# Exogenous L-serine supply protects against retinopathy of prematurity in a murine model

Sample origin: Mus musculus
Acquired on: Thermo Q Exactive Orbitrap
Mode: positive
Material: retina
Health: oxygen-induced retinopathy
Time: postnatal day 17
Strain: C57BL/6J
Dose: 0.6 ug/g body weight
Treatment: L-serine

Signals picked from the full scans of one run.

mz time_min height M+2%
87.2680 13.17 2.5e4 -
187.1256 13.17 2.2e4 -
207.0180 13.19 1.5e5 -
198.0839 13.19 7.0e4 -
209.0161 13.19 6.0e4 -
128.0703 13.19 5.6e4 -
214.0578 13.19 3.4e4 -
88.8581 13.19 2.6e4 -
80.5172 13.19 2.6e4 -
82.1298 13.19 2.5e4 -
67.1590 13.19 2.4e4 -
245.0886 13.22 1.8e5 -
82.0656 13.22 1.5e5 -
305.0262 13.22 9.1e4 -
310.2572 13.22 7.6e4 -
271.1310 13.22 7.4e4 -
78.3573 13.22 6.0e4 -
441.0925 13.22 5.6e4 -
91.0294 13.22 5.3e4 -
364.9929 13.22 5.1e4 -
103.7779 13.22 5.0e4 -
88.4584 13.22 4.8e4 -
104.3629 13.22 4.6e4 -
103.7793 13.22 4.4e4 -
165.9916 13.22 4.3e4 -
157.2593 13.22 4.3e4 -
115.5375 13.22 4.3e4 -
226.4531 13.22 3.4e4 -
629.0371 13.22 3.1e4 -
86.8213 13.22 2.6e4 -
78.3576 13.22 2.5e4 -
89.7861 13.22 2.5e4 -
78.3882 13.22 2.4e4 -
90.9669 13.22 2.4e4 -
69.0115 13.22 2.2e4 -
338.0290 13.24 2.5e5 -
69.0235 13.24 7.2e4 -
282.1171 13.24 6.2e4 -
84.6777 13.24 6.2e4 -
69.8929 13.24 4.4e4 -
